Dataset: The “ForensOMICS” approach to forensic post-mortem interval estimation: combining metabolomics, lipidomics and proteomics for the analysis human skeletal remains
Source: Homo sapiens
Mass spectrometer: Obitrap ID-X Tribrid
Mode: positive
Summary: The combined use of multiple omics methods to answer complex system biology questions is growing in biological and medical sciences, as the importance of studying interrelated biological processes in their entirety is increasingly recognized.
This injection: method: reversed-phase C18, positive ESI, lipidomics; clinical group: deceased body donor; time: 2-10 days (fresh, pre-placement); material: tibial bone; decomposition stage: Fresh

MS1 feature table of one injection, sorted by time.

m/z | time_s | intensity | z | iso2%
641.5125 | 517 | 2.1e6 | 1 | -
774.6262 | 517 | 2.0e6 | - | -
959.7187 | 517 | 1.1e6 | - | -
619.5307 | 517 | 1.1e6 | - | -
602.5234 | 517 | 1.1e6 | - | -
1038.7792 | 517 | 1.0e6 | - | -
985.7353 | 517 | 1.0e6 | - | -
1015.8018 | 517 | 8.3e5 | - | -
597.7518 | 517 | 8.0e5 | - | -
805.6764 | 517 | 7.8e5 | - | -
934.7335 | 518 | 4.0e6 | - | -
1002.7600 | 518 | 1.4e6 | - | -
664.5886 | 518 | 1.2e6 | - | -
899.7702 | 518 | 9.1e5 | - | -
580.4308 | 518 | 7.4e5 | - | -
870.7354 | 519 | 3.8e6 | 1 | 20
926.7163 | 519 | 2.8e6 | - | -
853.6939 | 519 | 2.1e6 | - | -
968.1663 | 519 | 1.1e6 | - | -
690.9976 | 519 | 8.2e5 | - | -
888.7358 | 519 | 6.7e5 | - | -
901.7126 | 520 | 3.1e6 | - | -
843.6327 | 520 | 1.7e6 | 1 | -
987.7679 | 520 | 1.1e6 | - | -
1170.8574 | 520 | 1.0e6 | - | -
700.5600 | 520 | 1.0e6 | - | -
1010.7489 | 520 | 9.0e5 | - | -
539.3852 | 520 | 8.8e5 | - | -
713.0113 | 520 | 8.8e5 | - | -
596.5108 | 520 | 7.8e5 | - | -
856.6785 | 520 | 7.3e5 | - | -
469.3618 | 520 | 7.0e5 | - | -
1008.8445 | 520 | 1.2e6 | 1 | -
778.6560 | 521 | 3.8e6 | - | -
786.6247 | 521 | 1.7e6 | - | -
811.6068 | 521 | 1.5e6 | - | -
1020.7707 | 521 | 1.3e6 | 1 | -
854.6714 | 521 | 1.2e6 | - | -
519.3782 | 521 | 1.1e6 | - | -
636.7814 | 521 | 1.0e6 | - | -
592.5669 | 521 | 9.1e5 | - | -
869.6484 | 521 | 8.9e5 | - | -
735.0243 | 521 | 7.4e5 | - | -
836.6948 | 521 | 6.9e5 | - | -
915.6937 | 521 | 6.6e5 | - | -
869.7245 | 521 | 2.9e6 | - | -
1006.7896 | 521 | 1.4e6 | - | -
976.7451 | 521 | 1.3e6 | - | -
939.6888 | 521 | 1.1e6 | - | -
775.6296 | 521 | 1.0e6 | - | -
803.6594 | 521 | 8.1e5 | - | -
767.6568 | 521 | 8.0e5 | - | -
835.7151 | 524 | 3.5e6 | 1 | -
996.8371 | 524 | 1.3e6 | - | -
982.8316 | 524 | 1.0e6 | - | -
554.0604 | 524 | 7.5e5 | - | -
622.4406 | 524 | 7.4e5 | - | -
877.6637 | 524 | 6.9e5 | - | -
712.5734 | 524 | 3.5e6 | 1 | -
651.4569 | 524 | 6.7e5 | - | -
994.8277 | 525 | 4.3e6 | - | -
935.7359 | 525 | 3.6e6 | - | -
770.6503 | 525 | 2.9e6 | 1 | -
724.6100 | 525 | 2.4e6 | 1 | -
800.6404 | 525 | 1.5e6 | - | -
997.7760 | 525 | 1.3e6 | - | -
888.6935 | 525 | 1.2e6 | 1 | -
1003.7649 | 525 | 9.5e5 | - | -
788.6431 | 525 | 9.0e5 | - | -
957.7842 | 525 | 8.8e5 | - | -
753.9743 | 525 | 8.2e5 | - | -
731.5441 | 525 | 7.9e5 | - | -
1030.7925 | 525 | 7.5e5 | - | -
873.6888 | 525 | 7.3e5 | - | -
965.7138 | 525 | 1.5e6 | - | -
910.1258 | 525 | 9.2e5 | - | -
664.4601 | 525 | 8.9e5 | - | -
709.9480 | 525 | 8.1e5 | - | -
1015.8023 | 525 | 7.4e5 | - | -
757.0383 | 525 | 7.2e5 | - | -
921.6870 | 526 | 1.0e6 | - | -
583.4113 | 526 | 7.8e5 | - | -
852.6926 | 526 | 4.0e6 | 1 | 19
738.5890 | 526 | 3.0e6 | 1 | -
953.8204 | 526 | 2.9e6 | - | -
836.5901 | 526 | 2.6e6 | - | -
822.0733 | 526 | 2.6e6 | - | -
1140.8204 | 526 | 2.5e6 | - | -
1096.7942 | 526 | 2.4e6 | - | -
958.8064 | 526 | 2.2e6 | - | -
801.6230 | 526 | 2.1e6 | 1 | -
989.7849 | 526 | 2.1e6 | - | -
828.6755 | 526 | 1.7e6 | 1 | -
688.5217 | 526 | 1.5e6 | - | -
872.6983 | 526 | 1.3e6 | - | -
990.1809 | 526 | 1.1e6 | - | -
1126.8321 | 526 | 1.1e6 | - | -
817.6447 | 526 | 9.9e5 | - | -
797.4988 | 526 | 9.4e5 | - | -
789.6149 | 526 | 8.8e5 | - | -
1018.7553 | 526 | 8.4e5 | - | -
932.7184 | 526 | 7.9e5 | - | -
601.4715 | 526 | 7.9e5 | - | -
958.7360 | 526 | 7.9e5 | - | -
452.3960 | 526 | 7.3e5 | - | -
656.5321 | 526 | 7.1e5 | - | -
1012.7793 | 526 | 7.0e5 | - | -
483.8799 | 526 | 6.7e5 | - | -
750.6254 | 527 | 4.3e6 | 1 | -
951.7273 | 527 | 3.7e6 | - | -
995.8318 | 527 | 2.6e6 | - | -
993.7478 | 527 | 2.5e6 | - | -
844.0860 | 527 | 2.3e6 | 2 | -
905.6976 | 527 | 1.8e6 | - | -
914.7096 | 527 | 1.6e6 | - | -
1022.7857 | 527 | 1.5e6 | - | -
946.1546 | 527 | 1.4e6 | - | -
571.4615 | 527 | 1.4e6 | - | -
519.0436 | 527 | 1.2e6 | - | -
1005.7786 | 527 | 1.1e6 | - | -
628.5004 | 527 | 1.1e6 | - | -
757.5599 | 527 | 1.0e6 | - | -
703.5415 | 527 | 9.6e5 | - | -
584.4742 | 527 | 9.5e5 | - | -
621.3938 | 527 | 9.1e5 | - | -
859.1049 | 527 | 7.6e5 | - | -
713.0107 | 527 | 7.5e5 | - | -
971.7579 | 528 | 2.8e6 | - | -
977.7471 | 528 | 1.3e6 | - | -
841.5248 | 528 | 9.3e5 | - | -
651.1227 | 528 | 8.7e5 | - | -
646.9715 | 528 | 7.2e5 | - | -
929.7430 | 529 | 3.3e6 | - | -
528.4072 | 529 | 8.2e5 | - | -
735.0243 | 529 | 7.0e5 | - | -
926.7935 | 529 | 2.3e6 | - | -
740.6038 | 529 | 2.2e6 | 1 | -
855.6714 | 529 | 1.0e6 | - | -
825.6219 | 529 | 8.5e5 | - | -
854.6695 | 530 | 8.1e5 | - | -
597.7523 | 530 | 1.0e6 | - | -
1030.7925 | 530 | 8.0e5 | - | -
690.9977 | 530 | 6.8e5 | - | -
727.6286 | 530 | 6.5e5 | - | -
766.6193 | 531 | 1.9e6 | 1 | -
836.6947 | 531 | 1.3e6 | - | -
1007.7939 | 531 | 1.3e6 | - | -
936.8213 | 531 | 1.1e6 | - | -
583.4112 | 531 | 1.0e6 | - | -
698.5936 | 531 | 9.3e5 | - | -
568.4015 | 531 | 9.2e5 | - | -
856.7475 | 531 | 2.1e6 | - | -
369.3528 | 531 | 8.4e5 | - | -
712.6096 | 532 | 2.5e6 | 1 | 22
832.6678 | 532 | 2.0e6 | 1 | -
962.8373 | 532 | 1.5e6 | 1 | -
959.8104 | 532 | 1.5e6 | - | -
851.7159 | 533 | 4.0e6 | - | -
972.7383 | 533 | 1.8e6 | 1 | -
881.6864 | 533 | 1.4e6 | - | -
549.0630 | 533 | 1.2e6 | - | -
1004.8182 | 533 | 1.1e6 | 1 | -
926.7538 | 533 | 9.9e5 | - | -
565.5675 | 533 | 9.4e5 | - | -
877.6654 | 533 | 9.3e5 | - | -
860.7031 | 533 | 8.5e5 | - | -
731.9617 | 533 | 8.3e5 | - | -
725.6134 | 533 | 8.0e5 | - | -
747.5695 | 533 | 7.8e5 | - | -
776.6409 | 533 | 3.0e6 | - | -
743.5808 | 534 | 9.6e5 | - | -
834.6147 | 534 | 7.1e5 | - | -
745.5915 | 534 | 6.8e5 | - | -
742.6195 | 534 | 2.3e6 | 1 | -
539.0506 | 534 | 1.0e6 | - | -
777.6440 | 535 | 1.9e6 | - | -
524.3752 | 535 | 9.5e5 | - | -
696.5786 | 535 | 7.5e5 | - | -
897.6786 | 535 | 7.6e5 | - | -
773.5898 | 536 | 1.0e6 | - | -
1170.8573 | 536 | 7.3e5 | - | -
759.5752 | 536 | 7.0e5 | 1 | -
740.6381 | 537 | 3.8e6 | 1 | -
802.6568 | 537 | 2.2e6 | - | -
803.6598 | 537 | 2.1e6 | - | -
827.6375 | 537 | 1.8e6 | 1 | -
769.5955 | 537 | 1.7e6 | - | -
898.7163 | 537 | 1.1e6 | - | -
637.1158 | 537 | 9.7e5 | - | -
933.7172 | 537 | 9.2e5 | - | -
940.7252 | 537 | 8.7e5 | - | -
825.6221 | 537 | 8.5e5 | - | -
831.6902 | 537 | 8.5e5 | - | -
785.5900 | 537 | 8.5e5 | - | -
775.9865 | 537 | 8.3e5 | - | -
768.6665 | 537 | 8.0e5 | - | -
1015.7998 | 537 | 8.0e5 | - | -
726.6249 | 537 | 1.8e6 | 1 | -
923.6937 | 538 | 1.7e6 | 1 | -
524.7098 | 538 | 9.4e5 | - | -
